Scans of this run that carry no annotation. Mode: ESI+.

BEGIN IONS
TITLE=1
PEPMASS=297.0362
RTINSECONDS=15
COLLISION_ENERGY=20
117.057 41
123.006 35
136.061 67
140.004 34
140.011 66
168.005 89
168.017 39
286.048 100
END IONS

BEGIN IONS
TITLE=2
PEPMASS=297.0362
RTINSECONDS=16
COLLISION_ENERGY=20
112.018 13
119.047 7
121.031 5
136.062 10
139.074 8
140.011 13
161.052 6
168.002 14
168.012 13
198.981 5
241.120 6
255.110 8
257.041 5
286.015 100
286.045 11
286.059 6
END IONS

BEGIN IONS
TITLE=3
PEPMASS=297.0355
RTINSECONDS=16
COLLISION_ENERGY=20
121.027 11
123.006 11
168.014 41
178.080 10
181.072 13
203.102 12
205.096 10
211.078 10
258.051 11
286.042 100
END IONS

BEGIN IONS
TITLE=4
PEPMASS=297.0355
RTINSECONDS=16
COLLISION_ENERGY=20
105.075 27
113.062 28
123.001 22
123.015 25
134.063 30
140.002 26
140.009 37
168.007 52
173.100 22
174.061 30
283.106 22
286.039 100
286.055 48
END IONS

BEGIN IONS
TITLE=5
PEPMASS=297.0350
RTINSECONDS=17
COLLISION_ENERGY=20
125.020 39
125.025 31
136.061 33
168.008 73
171.102 98
185.046 28
188.138 38
189.063 48
267.072 31
286.049 98
288.108 100
END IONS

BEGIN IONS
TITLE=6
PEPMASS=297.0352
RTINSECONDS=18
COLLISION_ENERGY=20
101.054 19
106.904 21
119.059 31
129.023 16
136.056 38
136.065 32
140.009 14
147.076 14
149.056 16
155.050 22
157.067 31
168.008 100
171.077 17
179.131 28
183.103 12
201.026 14
206.115 14
213.051 25
227.117 14
235.025 23
255.066 14
258.057 12
286.048 34
END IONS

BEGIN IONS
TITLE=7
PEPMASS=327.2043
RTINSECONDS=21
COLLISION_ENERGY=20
104.051 11
107.073 7
121.095 7
122.018 8
133.074 15
135.043 7
142.067 15
143.070 9
145.098 19
155.060 7
162.057 11
168.012 6
185.110 6
187.085 29
200.069 15
200.108 11
213.075 8
213.099 12
214.011 7
215.086 15
225.102 6
227.118 19
230.112 6
239.078 10
241.091 100
242.109 27
243.104 7
249.168 8
255.118 31
256.109 12
270.053 7
284.139 7
298.171 13
301.051 6
316.068 13
327.201 37
END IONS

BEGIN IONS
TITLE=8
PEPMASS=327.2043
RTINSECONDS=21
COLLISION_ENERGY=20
105.034 10
107.049 8
139.062 15
148.080 11
160.081 9
162.052 18
163.045 14
163.061 15
170.063 13
185.089 52
185.115 9
186.086 8
187.085 38
187.097 11
188.087 16
196.070 8
200.067 15
212.103 15
215.073 13
227.081 10
227.125 10
228.122 13
241.100 32
242.096 15
242.112 23
255.105 19
255.118 34
256.109 40
257.121 14
271.148 9
288.071 12
298.165 20
299.165 13
300.168 10
303.059 12
327.202 100
END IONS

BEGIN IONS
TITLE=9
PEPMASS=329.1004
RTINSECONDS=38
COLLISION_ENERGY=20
107.049 7
124.018 16
133.071 9
135.040 15
151.077 10
166.169 9
167.037 16
169.037 7
181.074 8
204.925 9
212.047 14
224.048 16
227.091 8
241.049 8
242.054 19
243.044 9
255.072 7
267.059 57
268.064 40
269.075 26
270.048 13
283.063 43
284.065 28
285.066 14
285.082 48
286.078 14
296.056 21
296.070 40
311.039 10
311.048 24
311.064 10
313.057 100
313.076 78
313.093 12
314.080 80
315.050 8
END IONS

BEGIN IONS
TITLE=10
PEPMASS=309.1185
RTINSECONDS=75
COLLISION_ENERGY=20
104.980 6
105.001 100
107.043 12
END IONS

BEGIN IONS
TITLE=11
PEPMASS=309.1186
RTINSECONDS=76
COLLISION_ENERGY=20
104.990 48
104.997 100
106.009 12
106.992 4
174.148 5
END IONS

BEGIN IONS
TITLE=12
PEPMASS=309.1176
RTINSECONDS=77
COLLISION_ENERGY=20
105.001 100
106.001 7
107.003 5
146.076 7
END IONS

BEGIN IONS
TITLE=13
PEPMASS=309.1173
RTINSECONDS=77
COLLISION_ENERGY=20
105.000 100
105.995 4
106.996 24
133.069 5
147.113 5
270.216 5
END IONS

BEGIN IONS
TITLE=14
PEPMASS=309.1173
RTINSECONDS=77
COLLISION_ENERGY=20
105.002 100
106.981 4
154.048 5
162.062 5
END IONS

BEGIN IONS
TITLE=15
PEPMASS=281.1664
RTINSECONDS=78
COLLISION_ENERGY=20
103.050 10
118.068 20
122.058 7
122.064 6
134.102 6
141.079 9
146.053 24
146.068 6
147.063 37
148.070 24
149.025 7
154.062 20
156.073 15
156.084 17
160.114 10
177.075 11
180.088 9
183.074 15
184.075 24
185.077 21
188.105 11
195.092 8
198.090 7
207.091 23
210.079 7
211.116 7
223.074 12
223.085 22
224.091 32
224.932 11
225.097 100
225.106 48
226.094 10
226.110 16
238.109 55
267.165 7
END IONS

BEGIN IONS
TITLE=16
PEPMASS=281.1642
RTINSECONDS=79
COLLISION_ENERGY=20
118.068 14
128.063 22
129.065 16
130.070 15
135.025 8
146.061 57
147.071 68
154.066 29
155.074 8
156.069 11
156.083 22
157.086 18
160.070 8
160.116 7
174.088 13
175.101 9
184.075 20
189.113 13
197.115 9
199.094 7
206.082 12
210.056 9
210.109 7
211.117 18
223.091 8
224.091 10
225.104 100
226.105 12
226.120 9
227.095 42
237.094 10
237.103 23
238.101 7
238.118 15
239.126 27
240.111 33
END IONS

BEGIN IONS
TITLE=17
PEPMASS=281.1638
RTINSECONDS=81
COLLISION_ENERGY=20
118.073 10
121.092 18
128.067 9
129.067 47
133.048 13
146.062 49
147.057 14
147.066 28
147.080 14
154.067 9
155.054 9
156.081 30
158.094 11
160.068 16
166.067 9
171.081 14
174.092 15
182.061 9
184.069 16
184.080 13
189.119 12
190.821 16
195.089 13
196.097 11
198.097 13
210.071 15
224.109 23
225.105 100
226.097 14
226.111 11
237.090 10
237.104 40
238.102 20
238.117 82
239.119 23
240.117 45
END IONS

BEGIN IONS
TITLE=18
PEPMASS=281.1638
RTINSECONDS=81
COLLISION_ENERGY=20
118.069 9
122.103 8
128.061 16
129.068 23
129.076 18
130.073 10
133.048 10
146.059 34
147.052 16
147.064 32
147.073 25
154.063 14
155.064 11
156.085 25
158.062 15
169.104 10
174.093 11
182.077 14
183.069 9
184.065 24
184.079 10
185.074 17
188.104 9
198.090 9
199.095 10
209.091 11
210.084 15
210.102 9
211.125 8
223.089 9
224.090 18
225.100 100
226.105 18
237.089 9
238.112 68
239.108 58
END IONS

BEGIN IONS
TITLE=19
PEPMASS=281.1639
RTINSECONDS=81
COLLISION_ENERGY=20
117.061 10
118.067 9
121.054 7
127.054 9
129.067 33
130.068 9
131.066 7
132.039 5
133.061 7
134.053 4
146.059 35
147.070 29
154.067 7
155.069 8
156.080 19
170.106 6
174.088 26
183.064 6
184.076 10
184.088 5
184.109 4
185.080 11
188.101 7
198.088 7
210.072 5
210.113 7
211.078 5
222.111 10
223.089 4
224.092 17
225.098 100
226.101 12
238.111 53
239.108 9
239.121 17
269.207 4
END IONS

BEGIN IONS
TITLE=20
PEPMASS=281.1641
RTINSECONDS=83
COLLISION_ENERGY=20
104.042 26
129.073 20
130.071 23
136.114 9
143.074 8
145.047 8
146.062 56
147.062 18
147.069 17
156.079 50
158.059 11
158.067 11
170.865 7
174.088 19
180.077 6
182.058 11
184.072 19
184.080 18
185.050 7
189.114 7
195.088 7
196.093 13
197.111 8
198.091 7
224.070 8
224.086 62
224.123 7
225.087 64
225.103 100
226.107 16
228.122 10
237.101 6
238.114 47
239.108 8
239.121 19
265.128 8
END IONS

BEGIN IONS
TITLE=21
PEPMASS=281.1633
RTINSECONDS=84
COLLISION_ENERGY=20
118.061 18
122.100 7
128.060 11
129.058 14
129.068 12
129.076 11
133.059 6
134.093 15
139.049 22
146.058 13
147.059 9
147.072 9
154.063 24
154.072 20
156.080 10
156.087 9
158.054 10
160.116 25
161.066 5
166.067 7
170.089 6
171.068 14
172.087 8
182.048 13
184.075 13
189.119 6
189.126 13
210.119 17
224.091 13
225.106 100
237.098 10
238.111 27
238.127 6
239.111 10
240.133 10
266.153 7
END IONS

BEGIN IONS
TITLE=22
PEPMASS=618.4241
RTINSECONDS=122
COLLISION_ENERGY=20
105.070 25
107.086 45
108.092 30
119.085 51
121.099 76
123.081 66
131.083 53
133.102 99
145.106 100
156.093 29
167.109 48
171.110 47
172.083 93
175.108 28
178.220 38
181.119 30
186.137 36
191.140 30
196.122 38
197.141 40
199.137 62
201.164 38
213.161 32
221.139 39
221.152 34
221.161 27
222.142 40
223.149 39
225.155 26
233.150 66
238.164 38
261.158 26
287.200 30
293.228 51
337.217 30
428.290 36
END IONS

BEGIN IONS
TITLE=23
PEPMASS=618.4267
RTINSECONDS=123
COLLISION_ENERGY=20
105.066 18
107.090 17
119.086 44
121.104 41
123.077 16
133.103 34
142.081 15
145.100 58
147.119 33
149.096 23
156.093 17
157.100 56
158.108 22
159.114 44
165.097 17
167.110 31
175.150 17
181.121 23
183.110 14
185.134 15
196.127 100
197.132 35
211.149 17
221.139 33
221.153 19
223.145 28
225.150 22
225.168 27
247.153 34
251.175 25
261.161 50
285.170 29
287.197 14
287.214 21
549.356 18
618.432 17
END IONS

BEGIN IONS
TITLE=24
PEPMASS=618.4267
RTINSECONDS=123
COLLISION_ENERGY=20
107.083 83
107.092 29
119.089 50
121.106 87
142.103 26
145.098 74
147.124 27
149.089 32
149.098 44
157.104 45
161.097 40
161.132 44
163.103 34
171.113 100
174.150 40
181.129 46
183.119 31
185.137 62
191.149 33
193.098 28
197.133 40
207.131 40
209.130 26
221.156 71
225.153 41
225.167 29
227.182 27
228.142 52
233.154 33
250.127 45
261.161 26
261.175 37
263.186 73
415.307 48
424.108 28
618.433 46
END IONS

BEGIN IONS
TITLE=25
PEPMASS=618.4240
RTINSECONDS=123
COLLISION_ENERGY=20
105.067 21
109.105 75
113.091 31
119.084 53
121.100 43
122.103 22
123.009 49
123.078 78
133.098 28
145.099 79
146.105 43
147.123 33
155.112 100
157.100 32
159.075 24
159.116 58
171.105 21
171.117 31
179.136 33
183.117 68
185.130 24
186.136 25
187.152 50
209.132 42
210.139 40
215.162 33
221.154 37
223.138 55
225.155 48
233.157 54
235.151 23
252.144 27
269.147 24
291.191 21
299.194 54
600.425 22
END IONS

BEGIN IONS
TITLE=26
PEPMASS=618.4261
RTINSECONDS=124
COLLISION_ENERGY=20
105.070 36
107.088 49
109.063 43
109.103 44
119.082 84
120.079 97
121.099 42
121.105 44
123.079 35
133.101 52
135.124 32
139.114 62
145.104 81
155.111 29
157.082 76
157.096 31
157.102 100
159.119 93
181.122 46
183.117 31
195.117 44
196.133 28
197.113 48
197.127 30
201.173 36
208.144 29
211.147 36
221.136 43
223.143 37
239.138 74
291.218 34
299.197 41
299.216 44
311.238 28
545.358 67
618.433 30
END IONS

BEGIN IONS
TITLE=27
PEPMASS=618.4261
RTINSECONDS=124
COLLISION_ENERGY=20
107.083 28
109.095 14
119.086 70
121.096 22
123.077 25
123.086 23
125.102 25
139.115 16
144.102 18
145.105 49
147.116 34
149.129 46
151.071 19
155.104 19
157.102 22
159.117 52
163.102 48
167.092 18
169.091 100
170.103 51
181.125 39
183.117 24
197.094 25
199.088 16
199.152 17
209.142 26
211.147 19
211.169 31
222.133 22
237.167 15
273.170 15
289.175 15
296.793 16
298.202 14
301.215 19
340.227 17
END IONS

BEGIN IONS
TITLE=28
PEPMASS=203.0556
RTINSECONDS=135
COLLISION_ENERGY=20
106.135 100
END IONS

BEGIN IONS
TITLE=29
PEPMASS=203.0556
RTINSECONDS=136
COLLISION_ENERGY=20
135.065 100
END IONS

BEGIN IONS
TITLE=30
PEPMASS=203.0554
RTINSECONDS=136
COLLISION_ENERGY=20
105.017 100
END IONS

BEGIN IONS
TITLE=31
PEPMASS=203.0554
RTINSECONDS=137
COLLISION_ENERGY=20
105.025 37
106.074 84
123.078 73
203.053 100
END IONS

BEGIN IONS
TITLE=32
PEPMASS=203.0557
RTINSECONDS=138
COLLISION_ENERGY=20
145.096 54
150.037 100
160.053 59
END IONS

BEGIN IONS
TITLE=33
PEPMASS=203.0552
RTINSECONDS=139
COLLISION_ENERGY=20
115.049 100
117.019 91
END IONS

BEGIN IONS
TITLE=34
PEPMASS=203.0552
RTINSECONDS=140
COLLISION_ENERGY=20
145.099 100
END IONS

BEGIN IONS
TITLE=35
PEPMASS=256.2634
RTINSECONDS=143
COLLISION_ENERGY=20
100.076 75
116.114 100
117.069 30
117.109 30
156.140 60
168.173 29
END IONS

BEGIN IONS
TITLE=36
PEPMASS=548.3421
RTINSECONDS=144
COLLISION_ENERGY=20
121.102 16
159.121 32
161.041 19
203.056 15
233.236 29
251.233 19
251.243 16
283.249 25
321.214 14
367.277 14
367.292 14
367.311 21
368.294 35
411.263 100
END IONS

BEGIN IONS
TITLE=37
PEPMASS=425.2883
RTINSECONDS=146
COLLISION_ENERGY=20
107.057 100
111.047 59
121.098 51
135.126 92
143.034 67
172.125 77
184.070 51
191.181 69
215.054 51
312.337 51
335.125 87
339.284 64
386.264 100
END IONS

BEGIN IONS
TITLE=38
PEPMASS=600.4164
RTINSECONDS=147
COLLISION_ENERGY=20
105.067 26
107.083 31
109.101 34
117.064 26
119.085 49
121.101 54
143.083 48
145.105 29
149.134 27
153.082 25
155.085 35
157.103 67
157.111 28
158.110 31
159.117 58
167.110 55
169.099 39
173.092 26
173.137 69
183.118 36
185.130 55
195.114 38
197.144 68
199.154 25
203.134 78
207.118 79
211.151 36
221.158 52
223.140 34
233.150 100
235.135 37
235.163 28
262.167 27
348.258 26
349.228 35
383.257 25
END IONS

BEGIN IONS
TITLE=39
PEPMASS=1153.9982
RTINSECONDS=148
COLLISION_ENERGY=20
318.184 18
344.162 19
372.164 100
372.182 54
390.165 47
390.182 22
485.229 96
485.253 51
486.240 32
487.239 17
503.239 26
503.266 23
587.300 18
604.307 61
642.435 24
655.308 19
673.335 21
729.515 35
836.408 19
899.599 28
966.631 21
1001.479 22
1002.470 23
1015.131 28
1071.681 29
1072.179 19
1072.679 20
1128.231 21
1128.716 32
1129.237 53
1147.975 21
1148.313 43
1148.667 58
1148.957 46
1149.012 26
1149.321 26
END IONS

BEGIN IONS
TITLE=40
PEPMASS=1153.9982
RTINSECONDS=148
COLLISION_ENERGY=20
215.134 36
271.102 19
288.131 17
289.117 14
354.146 12
372.157 70
373.161 18
390.156 13
390.171 17
458.269 9
485.226 100
485.255 16
486.242 9
503.239 14
503.265 10
568.242 11
569.277 12
586.288 10
604.294 25
655.311 10
673.288 13
836.351 14
836.386 53
837.387 9
855.394 10
966.133 10
1001.462 11
1015.146 22
1071.716 12
1072.210 15
1072.673 10
1127.319 19
1148.310 22
1148.359 16
1148.654 30
1148.999 15
END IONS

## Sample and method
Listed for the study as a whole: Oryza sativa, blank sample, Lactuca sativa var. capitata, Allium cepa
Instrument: Waters Xevo G2 Q-Tof
This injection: tissue: leaf, stem; growth med: soil (promix and vermiculite); organism: Sesamum indicum
Project: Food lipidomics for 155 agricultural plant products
